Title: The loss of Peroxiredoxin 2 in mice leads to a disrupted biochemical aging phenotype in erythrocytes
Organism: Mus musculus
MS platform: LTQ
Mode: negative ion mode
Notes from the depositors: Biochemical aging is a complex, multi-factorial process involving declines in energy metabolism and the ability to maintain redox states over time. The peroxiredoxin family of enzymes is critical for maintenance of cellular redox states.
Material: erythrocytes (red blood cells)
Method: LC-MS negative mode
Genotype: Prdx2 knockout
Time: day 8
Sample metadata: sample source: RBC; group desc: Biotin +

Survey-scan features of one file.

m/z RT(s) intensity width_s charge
237.1 141 1.3e3 3 -
300.5 142 2.5e3 3 -
373.5 143 1.4e3 6 -
250.8 143 2.7e3 9 -
267.0 144 2.3e3 9 -
363.1 144 1.7e3 3 -
372.4 144 1.4e3 9 -
309.0 144 1.4e3 3 -
328.7 144 3.0e3 10 -
286.3 145 1.3e3 7 -
327.6 145 1.3e3 3 -
330.6 145 2.7e3 11 -
401.2 145 1.3e3 5 -
247.0 145 1.3e3 11 -
206.1 146 2.4e3 3 -
268.1 146 1.3e3 2 -
238.2 146 3.5e3 2 -
142.2 146 1.6e3 6 -
679.8 146 1.3e3 5 -
293.2 147 1.3e3 6 -
144.3 147 4.5e3 42 -
282.5 147 3.0e3 7 -
251.0 147 2.6e3 2 -
250.2 147 1.8e3 6 -
258.3 148 1.3e3 5 -
126.2 149 9.6e3 2 -
272.1 149 4.3e3 3 1
315.6 149 2.6e3 3 -
237.1 150 2.9e3 6 -
312.5 150 2.1e3 9 -
156.4 150 2.5e3 7 -
328.3 150 2.3e3 9 -
427.3 152 6.2e3 2 1
148.1 152 8.6e3 2 -
372.3 152 1.4e3 6 -
384.5 152 1.3e3 4 -
301.0 153 2.0e3 14 -
272.7 153 1.6e3 2 -
365.2 153 1.5e3 8 -
204.2 153 1.3e3 4 -
331.5 153 1.3e3 11 -
100.3 154 2.0e3 32 -
476.3 154 1.3e3 2 -
356.8 155 2.7e3 5 -
250.3 155 1.9e3 8 -
456.3 155 1.8e3 3 -
329.6 155 1.7e3 11 -
266.5 155 1.5e3 7 -
258.8 156 1.6e3 11 -
558.1 156 1.6e3 5 -
170.2 157 4.3e3 5 -
389.1 157 3.5e3 4 -
555.1 157 1.6e3 4 -
313.2 157 1.6e3 4 -
460.6 157 1.3e3 6 -
240.1 157 2.1e3 5 -
120.2 158 3.1e3 9 -
372.7 158 2.1e3 17 -
156.3 158 2.1e3 7 -
128.3 158 2.1e3 9 -
252.1 158 1.5e3 2 -
202.4 158 1.5e3 9 -
340.9 158 1.5e3 9 -
413.3 158 1.5e3 5 -
194.2 158 3.6e3 4 -
326.9 159 1.5e3 5 -
559.8 159 1.4e3 2 -
250.7 159 4.1e3 10 -
350.6 159 1.8e3 5 -
400.8 159 1.3e3 7 -
324.8 159 1.3e3 10 -
330.1 160 2.0e3 4 -
286.8 160 4.7e3 4 1
300.3 160 1.7e3 3 -
418.3 160 1.6e3 13 -
417.2 160 1.6e3 6 -
312.6 160 2.5e3 6 -
225.1 160 2.5e3 4 -
338.6 160 1.5e3 6 -
326.4 160 1.3e3 5 -
471.3 161 7.6e3 2 1
237.1 162 2.8e3 4 -
251.0 162 2.1e3 2 -
187.1 162 1.0e4 2 -
266.5 162 1.4e3 7 -
259.9 163 1.4e3 4 -
367.1 163 3.0e3 4 1
264.2 163 1.8e3 5 -
369.1 163 1.3e3 4 -
363.1 164 1.8e3 10 -
286.4 164 1.3e3 4 -
238.2 165 4.9e3 2 -
203.1 165 4.0e3 5 -
216.9 165 3.1e3 12 -
329.3 165 2.4e3 5 -
460.2 165 2.1e3 5 -
266.9 165 2.0e3 4 -
177.1 165 8.6e3 2 -
484.2 165 1.4e3 3 -
518.6 166 1.3e3 3 1
178.1 166 1.6e4 2 -
228.9 166 9.3e3 33 -
314.6 166 1.6e3 11 -
191.2 167 2.7e3 3 -
156.3 167 1.9e3 7 -
280.5 167 1.4e3 8 -
372.6 168 2.5e3 4 -
300.2 168 1.9e3 4 -
192.2 168 1.4e3 10 -
250.9 168 3.3e3 8 -
434.6 168 1.6e3 5 -
272.5 168 1.4e3 2 -
413.3 169 5.4e3 2 1
259.0 169 1.9e3 5 -
540.2 169 1.3e3 3 -
515.4 169 4.8e3 2 1
414.2 169 2.1e3 4 1
412.5 169 1.7e3 7 -
309.3 169 1.5e3 9 -
440.6 169 1.4e3 9 -
334.6 170 2.4e3 28 -
356.7 170 2.0e3 6 -
411.3 170 1.3e3 5 -
500.8 170 1.3e3 2 -
287.1 170 1.3e3 4 -
326.6 170 1.3e3 4 -
372.2 171 1.5e3 4 -
267.1 171 2.3e3 10 -
250.3 171 2.2e3 8 -
390.2 171 1.4e3 3 -
574.1 171 1.3e3 2 1
444.1 171 1.3e3 5 -
356.4 171 1.7e3 3 -
229.2 172 5.4e3 3 -
328.9 172 2.4e3 4 -
372.7 172 1.4e3 4 -
380.4 172 1.3e3 4 -
342.7 172 1.3e3 4 -
270.2 173 2.8e3 3 -
146.1 173 2.8e3 26 -
222.2 173 1.8e3 4 -
223.0 173 8.9e3 2 1
285.0 173 3.0e3 4 -
655.6 173 1.6e3 6 -
878.8 173 1.3e3 3 -
243.1 174 1.2e4 3 -
236.1 174 5.6e3 3 -
295.3 174 2.6e3 4 -
313.2 174 2.5e3 2 -
293.2 174 1.9e3 10 -
274.2 174 1.9e3 9 -
286.3 174 1.8e3 6 -
338.2 174 1.4e3 4 -
282.0 174 1.0e4 3 -
820.8 174 5.8e3 2 -
257.3 174 3.5e3 4 -
494.9 174 2.8e3 3 -
296.2 174 2.3e3 6 -
998.0 174 2.3e3 3 -
341.9 174 1.3e3 3 -
455.2 174 1.3e3 4 -
310.4 174 1.3e3 5 -
409.9 174 1.3e3 3 -
421.1 174 1.4e4 3 1
419.1 174 1.3e4 3 1
234.0 174 7.8e3 2 1
284.1 174 5.6e3 5 -
271.3 174 3.2e3 9 -
820.1 174 3.0e3 3 -
641.3 174 2.5e3 4 -
823.0 174 2.4e3 3 1
437.0 174 2.3e3 3 -
314.8 174 2.2e3 3 -
391.3 174 2.0e3 3 -
216.3 174 1.7e3 3 -
220.2 174 1.7e3 7 -
294.1 174 1.6e3 5 -
863.1 174 1.5e3 3 1
474.6 174 1.4e3 3 1
641.8 175 5.0e3 2 1
639.9 175 3.9e3 3 -
819.1 175 2.5e3 2 -
238.0 175 2.1e3 3 -
435.0 175 1.9e3 3 -
204.2 175 1.5e3 12 -
619.3 175 1.3e3 3 1
496.3 175 1.3e3 4 -
341.1 175 1.3e3 6 -
178.2 175 1.0e4 3 -
148.3 175 2.6e3 3 -
860.9 175 1.9e3 3 -
413.2 176 3.6e3 3 -
371.8 176 1.3e3 6 -
559.3 176 7.1e3 2 1
502.6 176 1.6e3 3 -
743.0 176 1.4e3 1 -
367.2 177 2.0e3 7 -
297.2 177 5.6e3 3 1
144.3 177 4.8e3 16 -
240.2 177 1.3e3 5 -
